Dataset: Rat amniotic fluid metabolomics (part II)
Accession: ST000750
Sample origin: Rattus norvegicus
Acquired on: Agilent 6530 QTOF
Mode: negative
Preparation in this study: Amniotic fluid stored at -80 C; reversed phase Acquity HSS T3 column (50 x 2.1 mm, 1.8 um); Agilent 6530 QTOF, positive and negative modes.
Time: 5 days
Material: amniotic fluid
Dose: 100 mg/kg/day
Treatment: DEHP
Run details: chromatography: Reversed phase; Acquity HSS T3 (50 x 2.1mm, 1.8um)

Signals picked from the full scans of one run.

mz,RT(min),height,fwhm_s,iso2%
372.901,23.32,2.1e3,48,-
323.219,23.34,1.0e3,6,-
293.182,23.35,1.1e3,23,-
717.521,23.35,9.4e2,3,-
612.832,23.35,1.0e3,46,-
148.933,23.36,1.2e3,6,-
297.280,23.37,2.4e3,7,-
335.296,23.37,2.1e3,3,-
385.311,23.38,2.9e3,3,-
293.178,23.40,1.2e3,4,-
459.224,23.40,9.7e2,11,-
532.167,23.40,1.0e3,10,-
414.889,23.41,1.3e3,49,-
248.962,23.42,2.1e3,58,-
184.900,23.42,1.2e3,14,-
587.410,23.43,1.3e3,3,-
218.957,23.43,1.1e3,14,-
175.959,23.43,9.6e2,8,-
378.918,23.45,2.1e3,68,-
304.913,23.46,2.6e3,69,-
162.933,23.46,9.8e2,27,-
284.930,23.47,1.1e3,21,-
148.935,23.48,1.1e3,6,-
361.311,23.50,2.4e3,3,-
231.929,23.50,1.2e3,8,-
446.905,23.50,1.2e3,24,-
173.926,23.51,3.7e3,29,-
761.546,23.53,3.4e3,4,-
397.332,23.53,1.3e3,3,-
550.863,23.53,9.8e2,48,-
293.179,23.54,1.2e3,14,-
232.916,23.55,1.3e3,34,-
570.845,23.55,1.1e3,35,-
369.244,23.59,9.4e2,3,-
173.957,23.60,1.9e3,27,-
709.507,23.61,1.3e3,4,-
135.899,23.63,1.7e3,67,-
446.909,23.63,1.0e3,6,-
300.902,23.63,9.8e2,29,-
248.961,23.64,2.3e3,12,-
792.536,23.64,1.1e3,6,-
387.329,23.64,9.9e2,3,-
440.888,23.65,2.0e3,48,-
207.922,23.65,1.2e3,29,-
102.954,23.66,2.6e3,8,-
722.498,23.67,3.5e3,4,-
337.311,23.67,1.6e3,3,-
446.905,23.67,1.0e3,23,-
233.861,23.68,1.5e3,33,-
368.890,23.68,1.2e3,21,-
218.956,23.68,1.1e3,16,-
134.864,23.70,3.4e3,5,-
215.869,23.70,1.6e3,28,-
148.936,23.70,1.4e3,15,-
187.874,23.70,1.1e3,22,-
310.930,23.70,2.7e3,70,-
813.537,23.70,2.5e3,4,-
209.834,23.70,1.5e3,37,-
166.923,23.70,1.4e3,84,-
842.551,23.70,1.0e3,4,-
173.930,23.71,4.3e3,3,-
735.521,23.71,3.3e3,4,43
906.620,23.71,2.0e3,4,20
896.587,23.71,1.5e3,4,57
875.506,23.71,1.4e3,4,-
943.493,23.71,9.3e2,5,-
235.858,23.72,9.6e2,19,-
269.839,23.73,1.1e3,20,-
197.808,23.75,9.8e2,8,-
217.866,23.75,1.0e3,30,-
748.515,23.76,3.5e3,5,26
165.895,23.77,1.6e3,42,-
885.551,23.77,1.1e3,38,-
482.876,23.79,1.2e3,35,-
279.869,23.80,9.7e2,23,-
104.952,23.80,9.7e2,48,-
205.840,23.80,4.4e3,47,-
363.324,23.80,1.1e3,5,-
763.563,23.81,4.6e3,4,14
733.551,23.81,1.7e3,4,-
831.544,23.81,9.9e2,4,-
482.875,23.82,1.0e3,13,-
753.532,23.82,1.0e3,4,48
798.529,23.85,3.3e3,4,15
284.930,23.86,9.5e2,19,-
149.919,23.87,1.5e3,43,-
162.932,23.87,1.2e3,23,-
148.932,23.87,1.1e3,6,-
812.549,23.88,1.6e3,4,-
362.939,23.89,9.8e2,7,-
774.529,23.90,4.3e3,5,15
203.886,23.91,2.4e3,47,-
327.185,23.91,1.0e3,8,-
848.546,23.92,1.1e3,6,-
346.903,23.92,9.6e2,47,-
794.556,23.93,1.5e3,4,-
207.836,23.95,4.3e3,47,-
201.889,23.95,3.8e3,47,-
736.497,23.95,1.8e3,3,-
165.897,23.95,1.5e3,6,-
